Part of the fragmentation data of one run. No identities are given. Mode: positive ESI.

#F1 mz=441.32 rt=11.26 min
Product m/z	intensity [%]
310.037	3
314.149	9
325.318	5
349.358	4
356.246	5
361.154	5
367.332	3
379.261	6
380.219	5
381.088	3
382.153	4
387.305	5
393.046	3
395.081	11
396.078	10
397.283	10
398.075	8
399.130	4
405.035	22
406.320	6
409.055	8
411.175	8
412.096	4
414.273	4
422.351	4
423.149	100
424.153	42
432.299	8

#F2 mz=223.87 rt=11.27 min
Product m/z	intensity [%]
135.013	4
149.103	7
149.980	7
151.159	5
153.023	7
162.978	23
163.862	8
164.969	20
166.196	7
168.097	4
177.010	27
178.037	14
179.025	11
180.156	7
181.111	19
182.116	14
182.974	5
187.043	6
188.052	5
191.237	4
193.217	8
194.152	4
195.151	11
196.117	13
205.051	100
206.023	87
207.147	17
209.145	4

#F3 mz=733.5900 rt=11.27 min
Product m/z	intensity [%]
433.213	4
580.148	3
635.428	3
642.058	5
643.200	3
644.215	4
651.224	3
661.159	6
670.246	3
679.418	3
680.238	3
687.205	4
689.129	14
690.301	3
694.183	4
697.098	16
698.047	4
700.758	7
701.441	4
702.625	4
703.232	12
704.459	3
711.106	3
715.086	100
715.588	13
716.206	34
718.627	4
723.789	8

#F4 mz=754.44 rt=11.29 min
Product m/z	intensity [%]
235.136	7
411.054	6
524.975	3
569.407	3
649.025	5
656.382	4
672.249	6
674.937	4
690.111	8
691.193	5
692.327	8
700.527	5
707.409	7
708.269	5
709.343	3
710.274	16
718.079	11
719.164	19
723.431	5
724.205	11
726.772	5
729.916	3
731.717	3
732.354	3
736.226	100
737.196	92
744.928	9
745.636	8

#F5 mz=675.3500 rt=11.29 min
Product m/z	intensity [%]
406.461	2
532.630	2
541.263	2
593.705	3
601.264	100
602.339	14
613.233	4
615.163	5
621.363	3
622.314	4
627.350	2
629.503	3
630.526	3
631.334	15
632.225	7
638.294	3
639.240	11
643.487	3
644.286	2
645.163	10
656.392	26
657.150	63
658.168	17

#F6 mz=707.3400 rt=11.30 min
Product m/z	intensity [%]
381.172	6
486.250	4
487.114	3
592.235	3
603.822	4
625.293	6
635.254	6
639.577	6
643.220	8
645.293	7
654.235	3
659.172	5
661.260	8
662.550	7
663.237	15
667.565	4
671.043	23
672.247	3
674.779	3
675.329	5
676.254	4
676.810	7
677.323	13
688.367	11
689.204	100
690.101	19
691.787	6
697.991	11

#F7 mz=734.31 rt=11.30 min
Product m/z	intensity [%]
352.169	5
406.091	4
594.289	4
599.807	4
644.042	5
649.992	4
654.318	9
662.718	4
667.833	4
672.011	7
678.312	4
680.045	3
681.071	12
686.963	6
688.156	7
689.577	5
690.140	15
698.109	17
698.691	12
699.263	8
704.337	17
715.046	5
716.006	100
716.545	22
717.165	8
718.587	7
719.253	4
724.677	5

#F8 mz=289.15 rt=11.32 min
Product m/z	intensity [%]
128.006	40
128.974	22
205.038	87
229.116	4
233.100	11
243.090	8
245.057	100
253.109	3
261.008	4
270.206	7
271.066	31
272.010	4

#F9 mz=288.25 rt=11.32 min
Product m/z	intensity [%]
85.908	3
127.999	100
128.973	35
136.965	2
205.105	22
228.104	4
229.236	4
233.037	3
242.068	13
242.904	2
244.024	4
245.061	27
258.217	4
260.167	3
270.168	33
271.065	10

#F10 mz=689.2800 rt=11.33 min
Product m/z	intensity [%]
307.790	4
337.343	6
559.117	4
561.239	4
571.328	7
583.213	7
606.868	4
617.047	6
635.431	10
640.405	4
643.186	6
644.227	8
644.956	9
645.479	17
646.493	9
649.632	4
652.251	11
653.187	29
654.001	5
658.165	14
659.186	9
659.949	4
661.274	6
670.329	59
671.211	100
672.195	10
674.328	4
676.566	7

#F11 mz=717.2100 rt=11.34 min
Product m/z	intensity [%]
449.210	7
527.391	6
567.518	4
569.296	7
593.686	5
611.101	4
619.205	6
627.420	4
634.814	6
655.093	7
655.699	7
656.506	7
664.054	5
668.899	5
670.256	5
672.357	20
673.589	11
674.193	5
680.118	10
681.020	16
681.757	6
686.104	12
687.123	19
696.311	5
698.256	62
699.138	100
700.042	6
707.924	5

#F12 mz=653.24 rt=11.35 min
Product m/z	intensity [%]
285.178	3
333.251	3
555.099	3
565.179	5
589.576	3
591.224	10
592.320	3
593.697	3
599.145	4
599.941	3
603.281	3
605.313	5
607.375	11
609.286	18
616.377	3
617.153	25
621.164	5
622.231	4
622.877	4
623.422	5
625.114	5
630.673	4
634.337	36
635.202	100
635.994	4
639.684	6
643.749	6
644.517	9

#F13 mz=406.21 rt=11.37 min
Product m/z	intensity [%]
152.201	3
216.134	15
234.160	4
244.210	3
274.216	2
308.170	11
322.335	3
326.244	4
334.147	7
344.194	2
346.166	2
352.187	11
358.133	5
359.203	4
360.196	5
362.210	6
370.289	16
376.215	12
388.185	100
389.056	5
406.207	13

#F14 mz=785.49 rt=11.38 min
Product m/z	intensity [%]
448.175	3
500.315	3
558.107	3
590.227	4
623.439	3
687.125	3
701.265	3
705.186	3
717.650	2
721.808	3
722.808	2
723.409	3
728.237	3
731.219	3
735.815	4
738.938	5
741.225	10
741.796	3
745.617	3
749.143	18
749.952	2
755.221	17
757.204	6
763.257	5
767.164	100
768.236	90
771.919	3
776.026	8

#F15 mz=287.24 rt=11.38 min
Product m/z	intensity [%]
107.004	2
127.960	82
160.093	3
199.113	5
205.044	6
213.089	4
215.019	2
216.118	3
216.861	3
225.194	3
227.035	10
228.161	5
230.976	3
239.003	3
241.051	18
242.040	8
243.068	15
244.070	6
245.158	8
250.974	12
255.140	4
257.021	6
259.120	11
267.956	3
269.099	100
269.984	9
270.967	3
272.095	2

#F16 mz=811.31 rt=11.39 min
Product m/z	intensity [%]
308.906	4
388.305	3
524.351	4
578.599	5
595.330	4
627.159	3
722.269	3
728.852	7
731.117	5
737.379	3
746.274	5
749.147	11
751.813	3
757.191	7
766.200	8
766.743	6
767.295	16
772.357	4
774.563	5
775.226	16
778.445	4
780.771	6
781.299	10
783.303	6
793.148	100
794.000	11
801.869	3
802.637	7

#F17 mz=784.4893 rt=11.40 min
Product m/z	intensity [%]
309.214	3
353.264	2
485.007	2
704.263	3
723.215	4
740.321	3
749.038	4
752.589	3
753.831	5
766.176	24
767.208	100

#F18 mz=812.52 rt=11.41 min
Product m/z	intensity [%]
402.166	3
578.358	3
596.154	3
706.182	5
722.161	4
730.131	3
732.221	7
746.075	3
750.298	8
752.082	5
754.829	3
758.105	3
764.200	2
766.387	6
767.151	24
767.866	5
768.469	9
773.774	3
776.277	6
776.928	8
781.963	3
782.526	3
793.080	3
794.165	100
794.986	9
795.852	6
802.733	7
803.362	4

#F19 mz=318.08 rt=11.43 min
Product m/z	intensity [%]
151.949	32
166.918	100
178.952	20
272.104	3
300.077	18
300.935	2

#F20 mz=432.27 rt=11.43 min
Product m/z	intensity [%]
186.021	3
189.014	3
214.174	3
292.231	7
304.336	3
310.153	14
328.159	28
329.163	8
340.203	16
350.248	5
366.315	10
368.140	10
370.230	6
371.274	5
372.332	5
378.254	16
379.195	5
386.244	7
387.274	4
388.224	13
396.272	73
397.222	20
400.271	5
402.188	9
403.823	4
413.209	3
414.091	100
415.127	27

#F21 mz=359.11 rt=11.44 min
Product m/z	intensity [%]
216.145	4
232.021	4
256.187	5
271.105	3
274.116	13
275.162	6
276.098	31
277.149	7
294.067	4
295.182	5
296.214	6
297.131	6
298.094	8
299.162	8
312.038	5
313.048	16
314.249	10
315.093	14
316.108	7
322.195	4
323.104	11
327.039	5
329.127	10
330.176	3
331.155	8
340.252	41
341.110	100
342.234	16

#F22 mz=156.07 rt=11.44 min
Product m/z	intensity [%]
95.903	10
99.940	3
109.893	42
111.042	5
111.969	5
113.923	74
114.893	2
124.063	2
125.865	4
127.959	18
137.902	100
138.936	15

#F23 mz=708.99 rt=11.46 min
Product m/z	intensity [%]
423.345	5
442.244	4
472.460	4
503.227	6
556.817	5
563.263	4
591.352	5
606.265	6
624.686	5
636.300	4
646.318	6
647.521	5
648.510	7
649.366	6
655.266	4
662.226	6
663.718	5
664.279	16
665.410	27
666.395	4
672.149	20
673.028	12
673.573	6
676.371	5
678.222	12
679.286	15
690.206	100
691.183	87

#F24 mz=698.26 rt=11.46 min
Product m/z	intensity [%]
582.344	4
609.040	5
617.036	3
622.493	4
634.396	4
635.257	5
636.132	13
637.049	4
644.220	4
650.393	4
651.171	13
652.330	8
653.367	4
654.271	22
655.331	4
662.289	13
663.241	8
665.744	10
667.100	9
667.936	3
668.487	9
676.574	5
678.927	9
679.934	100
680.476	37
681.100	13
683.101	7
689.152	7

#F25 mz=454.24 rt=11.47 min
Product m/z	intensity [%]
224.206	13
380.252	2
392.159	6
393.011	4
394.201	6
408.238	8
409.267	6
410.240	8
418.257	12
419.187	4
422.075	3
423.656	3
424.273	7
425.274	3
426.315	5
435.260	9
436.209	100
437.138	25
444.908	5

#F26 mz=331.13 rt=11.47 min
Product m/z	intensity [%]
161.948	4
231.143	4
249.097	2
257.084	6
258.981	2
266.984	7
270.136	2
271.136	10
272.178	3
275.128	6
283.143	2
285.161	21
286.092	5
287.151	4
288.126	4
289.150	3
295.125	9
299.317	2
301.207	10
303.116	15
312.189	9
313.118	100
314.105	18

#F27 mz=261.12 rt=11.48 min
Product m/z	intensity [%]
215.094	5
217.241	2
218.092	2
218.982	24
229.117	100
231.062	2
242.080	3
243.063	17

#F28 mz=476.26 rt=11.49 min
Product m/z	intensity [%]
232.093	11
246.165	14
250.226	6
262.307	8
274.175	23
290.224	16
292.178	40
293.143	8
308.182	8
318.148	15
336.220	100
337.206	13
342.101	18
358.399	6
394.140	9
412.279	7
414.274	9
416.267	12
430.209	24
431.283	16
432.255	17
433.344	6
440.295	17
441.111	7
446.185	7
457.320	38
458.257	89
459.190	31

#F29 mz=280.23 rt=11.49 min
Product m/z	intensity [%]
135.164	2
147.111	3
166.132	10
174.933	3
194.023	5
196.071	3
203.033	3
206.107	2
207.121	2
210.027	2
212.091	13
216.131	3
220.241	10
221.092	16
221.933	3
234.096	17
235.084	4
236.101	9
237.102	3
244.255	7
245.296	2
248.113	6
250.203	8
251.981	6
253.196	2
262.080	100
263.205	19

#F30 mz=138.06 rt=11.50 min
Product m/z	intensity [%]
80.949	3
95.095	6
95.871	96
96.943	35
109.844	56
119.869	100

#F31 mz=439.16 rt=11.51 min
Product m/z	intensity [%]
320.262	5
347.168	4
350.944	4
357.137	5
359.268	7
366.412	5
367.146	5
375.167	8
376.246	6
376.824	4
377.410	7
379.051	7
380.179	6
391.157	10
393.138	11
394.357	10
395.175	14
396.115	5
402.038	7
403.042	12
404.426	4
408.341	8
409.199	9
410.197	7
420.254	73
421.120	100
422.204	17
430.396	11

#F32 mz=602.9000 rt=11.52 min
Product m/z	intensity [%]
474.290	6
475.246	4
519.695	3
520.411	4
522.214	5
528.267	5
538.306	4
540.237	12
541.090	7
553.394	6
556.128	6
557.358	4
558.303	23
559.167	16
566.169	10
567.026	18
568.141	5
570.103	5
571.735	3
572.263	7
573.100	9
583.432	5
584.289	100
585.183	73
585.920	4
586.421	3
593.594	6
594.237	6

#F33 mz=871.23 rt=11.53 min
Product m/z	intensity [%]
589.584	5
679.363	5
692.143	7
695.073	5
704.819	6
707.356	7
743.214	9
752.900	8
771.853	8
780.678	5
782.428	6
789.409	6
809.425	13
817.161	16
822.364	9
826.152	17
826.705	6
827.243	14
834.339	8
835.395	14
838.235	6
839.424	5
840.411	7
841.322	10
843.773	10
852.282	45
853.152	100
861.621	11

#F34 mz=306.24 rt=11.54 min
Product m/z	intensity [%]
124.136	2
138.045	3
152.051	3
166.069	100
180.065	17
245.074	2
246.203	4
260.175	9
261.158	4
262.125	10
263.059	3
264.089	4
270.081	3
271.174	2
278.065	4
288.098	42
288.993	13

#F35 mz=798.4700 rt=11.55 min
Product m/z	intensity [%]
313.236	4
323.200	3
355.097	5
441.096	3
463.814	3
510.310	7
700.865	3
703.948	4
707.045	4
717.970	4
721.086	4
723.446	3
726.128	5
736.548	5
744.369	12
750.684	5
753.910	11
754.437	7
757.369	4
762.346	15
768.043	8
775.567	6
776.227	6
776.822	4
780.166	100
781.227	44
783.733	5
790.008	4

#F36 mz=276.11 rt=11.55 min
Product m/z	intensity [%]
160.012	2
163.151	3
173.045	3
178.230	2
185.910	4
191.138	3
198.107	6
200.149	3
201.178	4
201.999	4
203.192	4
204.088	3
205.921	3
215.857	8
220.170	4
229.083	4
230.081	23
231.181	4
232.042	9
234.189	7
244.101	3
246.215	5
247.115	6
248.018	14
249.017	4
257.033	6
258.057	100
259.207	9

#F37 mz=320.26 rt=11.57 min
Product m/z	intensity [%]
107.068	3
108.995	4
110.062	3
112.071	2
121.024	4
124.069	2
133.143	2
135.016	7
136.986	2
147.062	2
159.025	2
161.132	5
166.191	2
192.211	2
215.225	3
246.030	2
274.231	5
275.100	3
276.248	100
284.086	5
290.188	2
292.258	3
302.131	42
303.076	7

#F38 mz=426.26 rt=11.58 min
Product m/z	intensity [%]
209.147	5
215.050	5
249.156	3
282.139	3
296.154	3
309.084	4
310.116	3
321.901	4
362.064	3
364.082	6
366.175	4
378.802	3
380.121	13
380.945	4
382.153	20
383.230	6
388.458	3
390.144	7
391.121	9
394.145	5
395.469	3
396.239	5
397.882	4
399.204	3
407.351	9
408.213	100
409.279	26
416.937	6

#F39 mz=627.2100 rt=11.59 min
Product m/z	intensity [%]
499.268	7
509.019	4
520.214	3
524.011	4
539.221	4
547.028	5
560.100	5
561.136	5
563.038	11
565.064	16
567.159	10
568.015	4
573.160	6
573.774	5
581.275	8
582.251	12
583.186	20
590.976	23
595.203	7
595.911	4
596.470	5
597.331	11
608.349	55
609.253	100
610.153	12
614.865	7
617.498	5
618.161	6

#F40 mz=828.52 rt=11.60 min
Product m/z	intensity [%]
397.101	7
398.314	3
484.779	3
485.303	5
644.370	3
661.538	3
709.909	4
728.683	3
731.332	3
748.056	4
751.273	3
754.276	4
766.247	6
767.257	7
768.313	5
774.319	6
775.123	3
780.818	3
782.181	6
784.275	15
791.237	4
792.184	19
793.140	10
796.068	9
798.243	19
810.154	100
811.154	73
819.330	9

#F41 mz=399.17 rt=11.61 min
Product m/z	intensity [%]
173.102	4
240.195	4
245.159	3
259.256	4
303.074	3
305.131	4
309.129	3
317.292	4
321.149	11
335.039	5
339.053	9
351.142	4
352.268	6
353.317	9
354.213	7
355.305	13
356.228	5
358.848	5
362.175	5
363.312	14
367.054	5
369.135	14
371.307	7
376.084	4
380.169	14
381.075	100
382.100	25
390.071	5

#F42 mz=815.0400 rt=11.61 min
Product m/z	intensity [%]
416.137	5
466.285	7
568.135	6
649.001	7
664.049	7
668.456	8
683.236	7
718.119	6
741.174	7
751.138	5
752.294	11
753.092	11
761.125	6
767.019	9
768.206	11
770.255	8
771.124	19
776.161	5
778.177	19
779.368	12
782.432	9
784.177	10
785.007	14
787.137	5
796.322	100
797.097	59
797.626	16
806.165	13

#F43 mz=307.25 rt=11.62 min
Product m/z	intensity [%]
111.988	2
180.083	100
181.110	18
262.117	2
288.284	3
289.128	7

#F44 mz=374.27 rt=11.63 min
Product m/z	intensity [%]
233.233	3
272.136	8
310.323	2
312.289	2
328.216	13
329.196	4
330.221	4
331.219	2
338.148	8
339.145	5
344.240	3
355.292	4
356.237	100
357.193	23
365.350	2

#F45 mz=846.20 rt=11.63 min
Product m/z	intensity [%]
539.278	5
631.752	6
637.469	6
648.444	5
674.113	5
686.228	9
725.346	6
739.495	4
757.276	5
764.352	8
766.245	6
775.342	5
783.169	4
784.368	5
786.077	5
798.406	7
801.165	10
802.216	15
805.763	5
809.319	15
810.193	18
813.959	11
815.319	17
816.349	15
827.379	87
828.256	100
831.314	6
837.189	7

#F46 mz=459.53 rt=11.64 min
Product m/z	intensity [%]
296.096	16
297.250	4
313.183	54
323.075	4
362.310	5
367.147	4
375.195	4
377.211	4
380.090	6
395.287	4
397.274	13
399.383	7
411.309	7
412.063	6
413.390	11
414.262	8
415.182	21
416.232	10
423.155	22
424.317	14
427.218	7
429.262	15
430.331	15
431.153	6
432.240	7
441.212	100
442.155	54
443.247	7

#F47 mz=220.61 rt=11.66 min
Product m/z	intensity [%]
123.038	4
131.099	3
135.075	5
137.049	5
147.016	5
151.016	5
156.994	3
158.989	4
159.906	7
161.103	7
161.972	5
163.107	6
163.997	3
174.054	9
175.168	27
176.003	9
177.061	18
177.938	20
178.951	19
184.979	4
188.960	6
191.032	4
192.036	20
193.049	19
201.967	96
203.026	100
204.027	3
206.163	6

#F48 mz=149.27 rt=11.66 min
Product m/z	intensity [%]
91.115	5
93.053	4
102.965	3
104.960	6
106.913	33
107.957	8
118.978	7
120.948	63
130.923	100

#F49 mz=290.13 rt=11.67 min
Product m/z	intensity [%]
188.131	4
190.001	7
201.953	3
203.077	6
204.122	11
205.996	4
212.246	3
217.958	3
220.111	4
228.038	4
230.169	9
231.246	4
232.066	7
234.079	4
242.122	3
244.133	17
245.204	6
246.001	11
247.145	8
247.909	5
254.200	3
255.039	4
259.903	3
262.075	7
271.112	19
272.050	100
273.118	20
275.275	5

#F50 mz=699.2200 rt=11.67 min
Product m/z	intensity [%]
469.275	4
476.695	4
483.085	4
501.006	6
535.099	4
565.251	7
576.541	4
601.395	4
619.292	8
622.883	4
637.281	4
639.173	4
640.392	3
642.450	4
646.231	4
653.089	5
654.909	5
655.429	11
661.927	5
662.519	4
663.281	23
664.118	10
668.449	8
669.132	8
670.521	4
680.269	36
681.201	100
683.884	4

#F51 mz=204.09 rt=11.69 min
Product m/z	intensity [%]
94.029	3
125.943	46
137.943	9
140.017	2
144.061	8
147.857	2
160.046	3
161.095	5
162.151	7
168.001	36
173.925	3
176.134	14
186.026	100
187.198	8
189.017	3

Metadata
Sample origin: Ircinia campana
MS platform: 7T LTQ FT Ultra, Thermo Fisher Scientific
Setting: near-shore hard bottom reef
Material: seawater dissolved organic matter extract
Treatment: inhalant reef water
Method: reverse phase LC, positive ESI, FT-ICR
Dataset: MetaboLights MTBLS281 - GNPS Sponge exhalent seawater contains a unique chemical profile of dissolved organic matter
